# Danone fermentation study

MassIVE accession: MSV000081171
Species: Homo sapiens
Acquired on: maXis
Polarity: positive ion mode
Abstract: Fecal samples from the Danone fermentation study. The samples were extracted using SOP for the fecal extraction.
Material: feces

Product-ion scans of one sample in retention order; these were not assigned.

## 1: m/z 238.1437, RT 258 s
80.9447, int 81
105.0354, int 59
116.9986, int 84
136.1076, int 75
163.0737, int 295
170.9118, int 64
173.9623, int 45
177.1098, int 78
178.1210, int 396
185.1302, int 50
186.0042, int 70
198.9718, int 64
210.9580, int 89
218.9821, int 97
224.9892, int 75
231.9356, int 67
238.1459, int 1000

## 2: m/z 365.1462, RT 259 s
105.0296, int 1000
179.0826, int 466
209.0308, int 444
210.8980, int 444
221.9308, int 489
246.9271, int 511
251.2333, int 422
267.1606, int 422
285.0128, int 689
289.7969, int 800
309.0185, int 533
332.9798, int 422
335.0356, int 533
335.1282, int 666
341.2051, int 355
341.9256, int 600
346.9539, int 489
348.9335, int 489
351.9968, int 489

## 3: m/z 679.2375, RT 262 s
118.9208, int 37
165.0905, int 30
213.9044, int 32
243.0954, int 28
244.1077, int 43
267.0601, int 24
296.1789, int 41
316.9615, int 25
331.9002, int 33
337.1025, int 512
346.9257, int 24
362.8788, int 24
365.1374, int 1000
366.1396, int 370
367.1411, int 34
382.8573, int 24
422.7846, int 33
436.9022, int 47
455.9910, int 29
476.1709, int 37
480.0744, int 30
483.9396, int 25
493.5057, int 37
498.7472, int 24
502.9880, int 32
534.2352, int 25
571.0186, int 30
575.0718, int 22
579.0239, int 54
579.6011, int 39
611.0074, int 28
616.9811, int 28
623.6846, int 41
633.9446, int 22
643.0374, int 26
656.0758, int 28

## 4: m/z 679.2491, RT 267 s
105.0357, int 45
118.0002, int 35
155.0099, int 38
159.1149, int 54
179.0003, int 24
187.0273, int 47
188.9235, int 30
195.1096, int 38
267.0551, int 26
269.0534, int 50
311.0187, int 30
337.1045, int 312
338.1103, int 195
338.8897, int 27
339.1078, int 26
354.9218, int 26
365.1375, int 1000
366.1384, int 212
367.1407, int 58
381.9395, int 37
397.9774, int 27
414.8283, int 39
455.2017, int 41
463.5074, int 34
469.0576, int 35
504.5372, int 37
520.8877, int 26
536.3335, int 38
566.9707, int 31
595.5048, int 28
597.0371, int 41
601.6069, int 28
632.8726, int 31
634.0740, int 27
654.0340, int 28
676.9832, int 31

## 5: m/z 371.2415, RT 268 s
106.0395, int 78
149.0591, int 180
164.9728, int 88
177.9559, int 105
181.0612, int 75
216.0277, int 99
217.0353, int 68
232.9841, int 61
234.9602, int 58
236.9667, int 85
241.9063, int 71
250.9296, int 126
270.9688, int 61
271.2287, int 95
276.8858, int 65
282.1335, int 75
296.8862, int 61
299.8335, int 82
314.1635, int 54
318.9993, int 58
325.1681, int 82
331.2008, int 82
336.9116, int 78
350.2169, int 143
352.0617, int 54
369.2245, int 122
369.3024, int 109
371.2398, int 1000

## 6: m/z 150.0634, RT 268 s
105.0350, int 471
150.0639, int 1000

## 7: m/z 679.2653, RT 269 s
136.9289, int 40
163.0295, int 41
177.1112, int 41
218.9484, int 37
238.9157, int 53
248.9898, int 59
255.0269, int 51
289.9750, int 45
305.0248, int 25
308.8423, int 40
326.8889, int 29
335.0136, int 33
337.1059, int 788
338.1098, int 159
338.1487, int 25
364.1687, int 40
365.0378, int 56
365.1375, int 1000
366.0826, int 25
366.1386, int 458
367.0376, int 40
367.1462, int 32
370.3092, int 32
370.8268, int 46
384.8503, int 30
407.9449, int 38
429.0227, int 32
463.0016, int 35
513.9646, int 29
594.8887, int 46
615.9241, int 32
626.0770, int 54
634.7862, int 29
644.4681, int 38
658.0511, int 41
661.0228, int 30

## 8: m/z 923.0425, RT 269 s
229.9252, int 57
233.9743, int 63
245.9379, int 60
246.9216, int 95
247.9307, int 195
250.9145, int 139
267.9961, int 65
268.9225, int 50
299.9271, int 55
319.9289, int 96
321.9286, int 105
330.9646, int 50
339.9385, int 73
341.9424, int 69
344.9363, int 46
394.8905, int 46
431.9460, int 60
433.9489, int 59
434.9460, int 50
451.9497, int 80
453.9472, int 180
472.2505, int 52
545.9636, int 154
563.9683, int 76
565.9625, int 210
566.9654, int 85
657.9760, int 98
675.9891, int 91
677.9767, int 626
678.9827, int 138
685.2841, int 57
704.7889, int 47
789.9854, int 1000
791.0063, int 154
850.8820, int 55
866.6380, int 62

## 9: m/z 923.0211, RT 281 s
175.9891, int 99
212.9160, int 39
229.9198, int 89
232.9189, int 53
236.9627, int 59
245.9380, int 109
246.9139, int 50
247.9324, int 183
248.9143, int 66
250.9142, int 56
256.9590, int 42
269.9412, int 38
289.9425, int 46
317.9358, int 62
319.9309, int 109
321.9295, int 127
328.9604, int 45
329.9712, int 47
342.9279, int 61
344.9366, int 49
373.0893, int 43
433.9415, int 53
453.9421, int 74
543.9609, int 102
545.9731, int 44
565.9573, int 225
635.9770, int 49
657.9688, int 90
677.9727, int 287
678.9641, int 65
789.9011, int 53
789.9869, int 574
790.9789, int 61
807.9996, int 56
878.9749, int 43
923.0118, int 1000

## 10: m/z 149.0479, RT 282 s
92.0721, int 214
105.0334, int 1000
106.0387, int 121
112.0107, int 162
113.9598, int 173
137.0331, int 150

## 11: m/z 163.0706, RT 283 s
105.0335, int 1000
116.9968, int 174
131.9726, int 235
143.9984, int 225

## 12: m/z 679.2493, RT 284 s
116.9471, int 48
125.0626, int 50
212.0358, int 41
266.8521, int 37
322.9966, int 37
327.0120, int 43
330.8771, int 33
337.0305, int 35
337.1079, int 607
338.1067, int 137
339.1150, int 33
365.0141, int 39
365.0645, int 37
365.1353, int 1000
366.1360, int 317
366.2148, int 46
367.0285, int 35
367.1439, int 35
368.8571, int 46
376.8523, int 46
384.7991, int 50
385.1893, int 37
396.9141, int 52
488.5341, int 54
489.8600, int 33
498.8957, int 46
537.1403, int 48
559.9259, int 35
578.0238, int 41
597.2187, int 39
599.0016, int 33
619.1465, int 35
636.9402, int 31
637.0421, int 41
639.0173, int 43
677.0593, int 33

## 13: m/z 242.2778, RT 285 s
85.0264, int 488
97.1003, int 512
103.0393, int 415
105.0177, int 561
118.1401, int 1000
130.9755, int 634
142.9469, int 512
156.9979, int 390
162.9868, int 634
170.9124, int 903
205.1305, int 781

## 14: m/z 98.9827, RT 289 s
77.9976, int 66
87.0038, int 121
96.0113, int 139
98.9842, int 1000

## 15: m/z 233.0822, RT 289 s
105.0323, int 118
136.0064, int 68
136.9371, int 99
149.0527, int 87
150.0650, int 65
160.9796, int 50
160.9960, int 74
193.0042, int 68
197.0053, int 177
198.0102, int 77
209.0633, int 235
215.0226, int 226
224.9479, int 68
233.0783, int 1000

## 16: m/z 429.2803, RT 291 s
143.0095, int 41
159.0236, int 66
197.0117, int 121
207.1273, int 46
227.1351, int 39
248.9165, int 53
251.0122, int 73
262.8882, int 58
265.0623, int 41
268.9510, int 61
269.0299, int 53
291.1581, int 53
294.0702, int 49
296.3561, int 68
310.0659, int 46
314.9056, int 51
319.0906, int 58
321.0259, int 44
333.1715, int 66
342.9530, int 53
380.7904, int 39
380.8349, int 61
383.0283, int 39
387.2227, int 53
393.2624, int 85
407.0660, int 119
408.0751, int 87
408.9440, int 63
411.0247, int 49
427.1009, int 58
427.2998, int 56
427.3303, int 44
429.2822, int 1000

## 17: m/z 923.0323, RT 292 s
185.9519, int 95
211.9306, int 89
234.9180, int 89
238.9588, int 107
245.9409, int 266
246.9276, int 77
247.9342, int 264
248.9187, int 122
256.9633, int 118
319.9342, int 136
321.9250, int 197
339.9442, int 122
341.9390, int 116
359.9606, int 101
406.8503, int 85
411.9402, int 89
413.9404, int 75
431.9368, int 75
433.9410, int 107
452.9427, int 79
453.9519, int 183
454.9318, int 79
458.9525, int 85
472.9519, int 136
517.9813, int 91
565.9633, int 432
566.9515, int 89
597.9796, int 93
635.9789, int 99
677.9764, int 698
678.9734, int 152
684.9401, int 89
774.5551, int 79
789.9910, int 1000
791.0023, int 292
807.9868, int 83

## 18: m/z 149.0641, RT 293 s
105.0336, int 1000
121.0292, int 172
122.0178, int 93

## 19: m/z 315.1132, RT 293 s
105.0331, int 133
149.0598, int 1000
150.0648, int 119

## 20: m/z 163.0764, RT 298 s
105.0343, int 290
107.0112, int 69
123.0415, int 82
139.9828, int 100
145.0972, int 66
151.0402, int 47
163.0758, int 1000

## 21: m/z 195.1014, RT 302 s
95.0488, int 344
105.0331, int 51
113.9448, int 44
118.9130, int 68
123.0804, int 75
134.1055, int 44
135.0464, int 56
136.9297, int 145
137.0620, int 100
137.1313, int 44
149.9417, int 42
150.0638, int 37
154.9426, int 42
167.0715, int 1000
168.0740, int 96
169.0029, int 40
169.9879, int 63
172.1034, int 51
172.9513, int 93
176.9263, int 42
181.9591, int 58
182.9999, int 63
188.9089, int 44
190.9068, int 44
190.9616, int 105
195.0976, int 570

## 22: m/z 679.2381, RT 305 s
96.8858, int 33
144.0609, int 54
172.9492, int 33
221.9174, int 52
250.8395, int 48
253.0081, int 33
304.0345, int 63
334.8378, int 35
336.6639, int 42
337.1052, int 540
338.1087, int 65
338.1922, int 38
340.3285, int 33
342.9845, int 36
365.1349, int 1000
366.1409, int 251
367.1327, int 38
389.0831, int 46
391.0892, int 54
400.8288, int 38
430.0395, int 33
435.0255, int 63
455.0570, int 44
455.1608, int 69
473.9949, int 54
477.9492, int 31
526.7637, int 31
621.2597, int 35
636.0234, int 42
654.0454, int 33
656.0035, int 38
657.0169, int 33
659.0236, int 36

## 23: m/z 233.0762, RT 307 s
105.0320, int 237
106.0380, int 113
147.0644, int 53
149.0728, int 86
154.9426, int 77
163.0797, int 56
184.0102, int 86
197.0044, int 62
206.0770, int 68
209.0895, int 68
211.9485, int 71
211.9863, int 71
215.0210, int 104
216.9026, int 62
218.0571, int 98
223.0908, int 56
225.0665, int 74
233.0801, int 1000

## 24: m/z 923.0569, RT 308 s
175.9872, int 116
205.0118, int 72
212.9181, int 76
229.9191, int 152
238.9578, int 80
245.9344, int 164
247.9356, int 264
250.9150, int 84
256.9723, int 82
259.9295, int 84
266.9287, int 114
313.1878, int 72
319.9318, int 154
320.9177, int 86
321.9290, int 354
322.9239, int 84
327.9875, int 78
341.9402, int 127
342.9190, int 89
431.9500, int 124
433.9447, int 86
451.9571, int 99
453.9474, int 249
454.9402, int 131
517.2957, int 84
543.9579, int 179
545.9457, int 112
563.9799, int 76
565.9642, int 453
657.9714, int 144
677.9775, int 812
678.9647, int 192
789.9897, int 1000
790.9811, int 152
791.0125, int 148
808.0207, int 103

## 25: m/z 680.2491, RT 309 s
150.0631, int 34
232.8943, int 28
243.1024, int 49
263.9864, int 63
337.0215, int 31
337.1013, int 442
337.4002, int 52
338.1068, int 36
350.0132, int 36
356.8289, int 29
356.8782, int 41
365.1364, int 1000
365.1885, int 39
366.1378, int 133
366.3694, int 33
367.1388, int 63
380.8035, int 37
390.9746, int 33
402.8808, int 31
448.0087, int 36
468.9527, int 33
473.0505, int 52
475.0981, int 33
481.0902, int 29
488.3037, int 59
494.3305, int 52
497.0902, int 42
533.0377, int 37
541.1238, int 39
555.0001, int 37
581.1329, int 46
583.0880, int 34
604.3368, int 41
608.0193, int 33
610.2568, int 49
654.0280, int 41

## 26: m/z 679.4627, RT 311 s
85.9502, int 41
105.0379, int 40
117.0567, int 41
150.0452, int 40
240.9499, int 33
244.0070, int 32
251.0368, int 40
294.0027, int 32
309.3219, int 38
336.7787, int 33
337.1050, int 465
338.1111, int 205
338.8266, int 35
362.2380, int 37
364.9712, int 37
365.0866, int 76
365.1375, int 1000
366.1362, int 366
367.1448, int 64
401.9156, int 45
451.0532, int 38
452.1822, int 35
465.8226, int 43
480.0712, int 54
485.9023, int 46
568.2726, int 49
591.9863, int 33
593.8701, int 33
594.9166, int 40
597.9598, int 37
601.8012, int 35
616.7971, int 37
618.8845, int 57
643.8608, int 53
652.9637, int 48
679.4668, int 726

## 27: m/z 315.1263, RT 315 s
105.0338, int 132
149.0603, int 1000
150.0635, int 129

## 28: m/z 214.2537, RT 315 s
85.1021, int 52
102.9714, int 60
152.9516, int 58
167.9445, int 91
173.1250, int 41
189.0101, int 69
195.1660, int 58
200.0011, int 71
205.9369, int 43
214.2554, int 1000

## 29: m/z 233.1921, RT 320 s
105.0353, int 842
112.9232, int 222
112.9897, int 167
133.0635, int 213
137.0003, int 259
149.0074, int 176
154.9390, int 176
160.9914, int 241
170.9601, int 241
175.1133, int 148
191.9636, int 204
192.9666, int 176
197.0125, int 315
209.0626, int 231
217.1566, int 157
227.9657, int 259
233.1906, int 1000

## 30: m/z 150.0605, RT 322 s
95.0466, int 77
105.0330, int 582
106.0346, int 130
110.0339, int 91
150.0641, int 1000

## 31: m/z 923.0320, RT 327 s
167.9407, int 109
175.9888, int 79
211.9414, int 79
229.9243, int 88
234.9610, int 62
235.0358, int 77
247.9313, int 389
250.9165, int 169
259.9330, int 105
299.9225, int 128
319.9279, int 107
321.9299, int 214
341.9352, int 83
358.9363, int 81
369.9348, int 62
403.2992, int 66
433.9395, int 133
453.9494, int 355
454.9410, int 109
474.9424, int 83
543.9599, int 135
545.9579, int 154
546.9464, int 66
563.9608, int 90
565.9630, int 440
613.5486, int 79
640.6683, int 62
657.9724, int 143
676.9648, int 81
677.9742, int 795
678.9826, int 158
789.9887, int 1000
791.0066, int 214
792.0057, int 111
860.0861, int 66
901.2708, int 66

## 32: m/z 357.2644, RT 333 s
105.0079, int 41
163.0756, int 86
189.1591, int 29
243.2876, int 38
260.8652, int 34
260.9237, int 46
262.8944, int 34
268.9433, int 33
292.9020, int 38
313.9092, int 36
320.9773, int 55
324.8511, int 26
329.1251, int 38
334.0053, int 29
352.7586, int 26
353.2187, int 26
355.0054, int 36
355.2587, int 126
355.7240, int 73
357.2608, int 1000

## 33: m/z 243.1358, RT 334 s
85.0998, int 131
99.1219, int 43
101.0744, int 34
178.9965, int 35
218.0161, int 61
229.9605, int 77
230.0011, int 53
230.0782, int 40
238.9227, int 35
243.1353, int 1000

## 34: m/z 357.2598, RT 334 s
132.9901, int 42
149.0654, int 58
163.0764, int 82
192.8865, int 58
235.0126, int 79
238.0281, int 74
248.9632, int 53
249.9245, int 90
274.8991, int 53
290.8633, int 85
311.9987, int 69
330.1006, int 50
333.8499, int 42
354.7448, int 42
355.0388, int 61
355.2314, int 45
355.2810, int 148
357.2609, int 1000

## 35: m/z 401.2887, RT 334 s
150.0725, int 65
154.9431, int 65
159.1119, int 88
163.0785, int 65
164.0794, int 43
179.9793, int 65
205.0605, int 52
228.9148, int 52
253.1620, int 36
255.1586, int 93
265.1693, int 50
269.0093, int 43
296.2839, int 52
300.8835, int 36
301.9495, int 52
306.8477, int 36
347.8565, int 77
355.9966, int 61
371.0814, int 47
399.2343, int 65
399.2776, int 77
399.3212, int 113
401.2867, int 1000

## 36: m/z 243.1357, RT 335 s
85.0997, int 52
114.1328, int 67
141.1644, int 40
163.0779, int 47
190.9673, int 62
203.0190, int 74
218.9643, int 47
227.2043, int 57
243.1334, int 1000

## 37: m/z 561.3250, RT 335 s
87.0388, int 78
136.0067, int 59
136.9330, int 81
154.9177, int 62
209.1154, int 62
247.0869, int 59
252.8923, int 62
261.0193, int 53
272.8473, int 59
281.9914, int 75
317.0114, int 62
323.0061, int 115
330.8755, int 75
337.1023, int 103
338.1187, int 90
338.8369, int 65
381.1503, int 115
392.0721, int 106
398.7675, int 78
404.0323, int 56
415.2326, int 84
419.8280, int 81
426.3745, int 50
426.7892, int 53
457.2776, int 90
459.2905, int 56
465.1233, int 59
477.4619, int 75
491.8591, int 50
507.9537, int 53
515.3203, int 69
516.3200, int 100
523.5166, int 62
561.3269, int 1000

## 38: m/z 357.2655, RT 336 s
99.0807, int 53
105.0351, int 154
121.0253, int 73
127.0815, int 90
142.9517, int 109
163.0794, int 104
167.0143, int 84
172.9572, int 59
176.9163, int 53
197.9397, int 62
251.9648, int 90
256.2077, int 64
256.9249, int 50
273.0258, int 53
312.9160, int 45
319.8667, int 73
323.1906, int 53
323.2322, int 45
333.9901, int 70
355.2482, int 73
355.2894, int 129
357.2623, int 1000

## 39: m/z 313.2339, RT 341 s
95.0784, int 22
105.0345, int 153
106.0423, int 26
109.0986, int 24
141.0533, int 25
149.0607, int 1000
150.0441, int 24
150.0658, int 61
161.0930, int 22
189.1308, int 24
190.9651, int 27
223.0659, int 23
259.0657, int 25
259.2021, int 26
270.8504, int 24
280.0457, int 25
287.8066, int 43
295.2433, int 22
311.0736, int 30
313.2333, int 230

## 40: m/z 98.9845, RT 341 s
80.9731, int 60
98.9835, int 1000
